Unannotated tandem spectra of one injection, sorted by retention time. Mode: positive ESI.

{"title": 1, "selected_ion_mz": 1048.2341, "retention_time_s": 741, "data": [[117.090,27],[157.124,14],[233.179,15],[264.185,18],[389.249,14],[505.330,14],[563.379,17],[621.407,24],[679.469,16],[737.507,30],[795.540,22],[853.593,47],[970.667,14],[1045.255,14],[1045.760,15],[1046.276,18],[1046.702,21],[1048.230,999]]}

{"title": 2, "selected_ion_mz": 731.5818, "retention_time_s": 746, "data": [[117.092,21],[319.222,29],[321.240,37],[322.242,19],[323.253,18],[409.339,22],[411.354,43],[447.321,19],[449.321,51],[475.342,22],[643.541,49],[644.524,21],[663.516,35],[706.152,85],[706.480,103],[706.816,54],[707.142,39],[707.492,39],[728.473,22],[729.572,410],[731.581,999]]}

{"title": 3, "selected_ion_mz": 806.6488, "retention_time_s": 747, "data": [[146.983,8],[184.073,8],[264.271,12],[803.561,10],[803.639,7],[803.880,10],[804.213,7],[804.583,7],[806.650,999]]}

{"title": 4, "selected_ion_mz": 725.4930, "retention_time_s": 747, "data": [[319.220,45],[389.250,50],[409.330,92],[409.766,45],[411.348,103],[438.294,85],[467.321,46],[603.525,57],[685.447,84],[706.142,124],[706.484,101],[706.819,73],[707.161,47],[725.492,999]]}

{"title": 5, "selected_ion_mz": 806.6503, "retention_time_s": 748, "data": [[184.078,9],[806.650,999]]}

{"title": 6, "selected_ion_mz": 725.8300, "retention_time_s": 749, "data": [[409.281,55],[409.326,65],[411.350,46],[438.290,49],[685.450,46],[725.831,999]]}

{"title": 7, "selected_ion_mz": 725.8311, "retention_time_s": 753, "data": [[186.121,14],[331.212,12],[342.215,12],[371.235,16],[380.244,30],[380.749,13],[389.251,16],[409.264,22],[409.768,11],[438.285,17],[438.789,15],[447.296,26],[467.308,28],[467.810,16],[496.330,39],[496.825,26],[497.328,10],[505.336,27],[525.346,28],[554.368,22],[563.372,14],[583.393,13],[591.492,13],[621.419,23],[657.508,28],[658.516,15],[679.466,18],[725.831,999]]}

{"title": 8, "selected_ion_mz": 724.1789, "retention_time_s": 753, "data": [[117.087,417],[175.132,614],[342.216,430],[380.244,889],[380.748,362],[409.263,572],[409.771,362],[411.346,317],[437.287,278],[438.293,721],[447.295,524],[467.307,504],[467.807,381],[496.327,886],[496.836,388],[505.330,301],[506.337,265],[525.351,773],[553.365,288],[554.863,265],[563.370,336],[592.500,262],[612.907,298],[621.417,582],[657.499,999],[658.515,682],[679.461,701],[720.571,504]]}

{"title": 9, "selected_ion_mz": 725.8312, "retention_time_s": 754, "data": [[117.090,14],[175.132,13],[351.223,12],[351.731,14],[380.247,24],[380.746,11],[389.253,22],[409.263,30],[429.282,12],[438.288,31],[438.792,11],[447.290,25],[467.311,34],[467.808,18],[468.308,14],[496.326,23],[496.825,12],[505.335,13],[525.354,27],[525.851,13],[563.385,16],[591.495,14],[612.407,12],[621.413,13],[657.505,41],[658.512,16],[679.452,21],[725.830,999]]}

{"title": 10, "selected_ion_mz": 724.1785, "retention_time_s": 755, "data": [[99.083,218],[117.086,244],[313.196,260],[351.226,296],[380.247,460],[380.747,464],[389.249,437],[409.269,450],[409.769,305],[438.289,999],[447.291,412],[467.305,762],[467.810,446],[487.326,209],[496.332,535],[505.333,519],[525.349,519],[525.855,262],[554.371,225],[583.382,314],[591.503,362],[612.409,246],[622.419,248],[657.506,630],[658.511,348],[679.461,537],[720.577,214],[721.590,244]]}

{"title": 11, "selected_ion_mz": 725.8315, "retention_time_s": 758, "data": [[117.091,12],[157.103,9],[175.132,10],[322.206,8],[342.220,15],[351.223,15],[380.246,26],[380.752,8],[389.251,15],[409.266,31],[409.766,13],[438.288,17],[438.789,11],[447.291,22],[467.309,29],[467.809,25],[496.330,28],[496.833,11],[505.336,18],[525.349,22],[525.848,11],[554.378,11],[563.370,13],[583.391,18],[583.894,8],[621.417,15],[679.461,22],[725.831,999]]}

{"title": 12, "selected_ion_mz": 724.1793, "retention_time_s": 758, "data": [[117.089,215],[175.133,238],[186.123,295],[351.226,172],[380.246,231],[409.267,690],[409.769,320],[438.287,999],[438.784,339],[447.293,624],[448.296,190],[467.309,660],[467.806,260],[468.295,174],[496.328,703],[496.826,231],[505.333,293],[525.348,372],[554.375,287],[554.875,257],[563.375,395],[583.382,222],[612.413,359],[621.418,391],[657.502,249],[679.462,399],[685.435,174],[720.593,187]]}

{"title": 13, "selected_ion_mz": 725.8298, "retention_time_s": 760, "data": [[117.091,11],[186.120,12],[351.226,16],[371.240,11],[380.246,9],[380.745,10],[389.251,14],[409.268,26],[409.771,15],[429.279,9],[438.289,30],[438.785,10],[447.294,20],[467.309,26],[467.812,20],[496.327,18],[496.835,13],[505.338,9],[525.350,10],[525.853,12],[554.373,21],[554.874,10],[563.375,13],[583.386,11],[583.896,8],[621.416,13],[679.459,19],[725.831,999]]}

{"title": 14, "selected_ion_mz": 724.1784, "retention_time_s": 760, "data": [[233.176,261],[313.198,387],[351.227,359],[351.730,273],[380.246,575],[380.743,270],[389.248,380],[409.266,999],[409.768,631],[437.777,279],[438.290,933],[438.784,380],[447.292,633],[467.309,950],[467.813,411],[496.326,564],[496.832,300],[505.333,434],[506.341,250],[525.350,641],[525.854,431],[554.370,517],[563.378,578],[583.385,242],[612.419,268],[621.415,424],[657.508,312],[679.460,656]]}

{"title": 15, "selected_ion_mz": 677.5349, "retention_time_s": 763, "data": [[155.068,88],[184.074,49],[185.079,20],[211.207,26],[239.236,46],[327.254,62],[328.257,21],[355.286,37],[356.287,24],[393.261,19],[419.276,17],[421.291,79],[422.300,20],[449.327,61],[450.329,36],[523.475,158],[524.474,57],[545.450,130],[546.456,49],[551.509,49],[552.503,19],[573.490,38],[574.488,31],[675.514,132],[677.534,999]]}

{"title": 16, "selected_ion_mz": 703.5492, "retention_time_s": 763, "data": [[155.067,36],[184.073,37],[211.205,30],[239.229,31],[327.248,30],[421.293,45],[422.299,36],[549.487,106],[550.493,33],[571.477,69],[572.477,53],[599.504,60],[701.534,164],[703.552,999]]}

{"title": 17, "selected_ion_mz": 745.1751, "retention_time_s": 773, "data": [[409.272,33],[467.818,28],[496.316,29],[600.516,55],[677.538,91],[678.538,59],[737.500,28],[745.176,999]]}

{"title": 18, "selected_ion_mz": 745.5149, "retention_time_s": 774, "data": [[117.090,28],[175.133,27],[186.121,46],[215.148,25],[322.202,28],[342.216,26],[351.223,36],[380.244,59],[409.267,35],[438.787,38],[447.303,28],[467.307,64],[496.335,35],[525.349,29],[525.843,28],[563.370,41],[677.531,53],[678.533,50],[679.456,33],[725.829,30],[745.511,999]]}

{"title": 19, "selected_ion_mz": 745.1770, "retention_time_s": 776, "data": [[117.090,17],[351.725,11],[380.244,23],[380.740,11],[389.251,10],[400.264,9],[409.269,25],[409.766,29],[438.290,23],[438.791,11],[447.291,21],[467.310,33],[496.327,17],[496.830,12],[505.337,9],[525.354,10],[525.851,29],[526.349,9],[554.369,14],[563.373,14],[583.390,20],[612.419,11],[621.419,10],[679.461,20],[680.464,12],[737.503,12],[738.497,10],[745.178,999]]}

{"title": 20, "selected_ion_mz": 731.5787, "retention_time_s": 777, "data": [[117.091,21],[293.207,32],[321.239,110],[323.251,31],[381.303,23],[411.347,83],[439.378,23],[447.310,69],[448.304,24],[475.351,28],[477.358,26],[589.478,22],[603.533,23],[604.544,21],[615.496,51],[625.517,41],[643.529,31],[727.969,27],[729.564,368],[731.578,999]]}

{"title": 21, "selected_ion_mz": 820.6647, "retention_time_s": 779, "data": [[820.472,10],[820.665,999],[820.809,11]]}

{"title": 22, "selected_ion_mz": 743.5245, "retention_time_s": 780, "data": [[117.090,416],[186.122,357],[331.211,559],[351.223,428],[380.244,527],[389.249,653],[390.255,419],[409.267,935],[409.768,495],[438.291,955],[438.788,498],[447.289,448],[467.312,853],[467.808,492],[496.333,606],[496.836,466],[505.330,548],[525.349,999],[525.855,498],[554.369,600],[563.378,859],[583.390,475],[599.507,820],[600.505,835],[621.414,706],[679.470,434],[737.501,559],[738.505,501]]}

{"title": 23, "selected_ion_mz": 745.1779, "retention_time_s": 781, "data": [[99.079,9],[117.089,16],[175.131,8],[186.124,11],[322.205,8],[351.216,10],[380.244,20],[389.248,13],[409.271,27],[409.770,12],[438.291,24],[438.788,15],[447.291,21],[467.307,22],[467.811,17],[496.329,21],[496.833,17],[505.334,14],[525.351,22],[554.376,13],[563.376,9],[583.393,11],[583.892,9],[621.413,15],[679.459,19],[737.503,14],[738.501,9],[745.177,999]]}

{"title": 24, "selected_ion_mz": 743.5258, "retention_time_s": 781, "data": [[273.187,243],[380.245,360],[389.249,521],[390.252,203],[409.265,604],[409.769,297],[438.285,603],[438.791,363],[447.293,544],[467.310,410],[467.809,287],[496.329,555],[496.829,374],[505.334,260],[525.352,370],[525.853,233],[554.374,406],[554.874,239],[563.376,284],[583.388,248],[599.503,999],[600.510,527],[621.413,203],[679.452,440],[680.456,239],[737.498,447],[738.505,254],[740.449,206]]}

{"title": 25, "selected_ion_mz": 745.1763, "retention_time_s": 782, "data": [[117.092,13],[175.130,11],[186.123,10],[351.228,9],[380.245,15],[380.745,9],[409.268,21],[438.287,33],[438.790,16],[447.291,18],[467.309,24],[467.810,13],[496.330,28],[496.836,13],[505.330,12],[525.348,29],[525.852,12],[554.372,13],[554.875,13],[563.377,12],[583.389,10],[583.898,9],[621.420,12],[679.464,17],[680.466,13],[709.382,10],[737.498,20],[745.177,999]]}

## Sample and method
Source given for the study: food metagenome
MS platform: maXis
Preparation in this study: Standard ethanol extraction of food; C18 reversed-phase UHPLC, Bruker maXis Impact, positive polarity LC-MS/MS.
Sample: extract: ethanol; material: Cucumber_cooked_fat_added_in_cooking; method: C18 RP-UHPLC, maXis Impact, positive LC-MS/MS
Project: GFOP - Food - Plate13 complex
MassIVE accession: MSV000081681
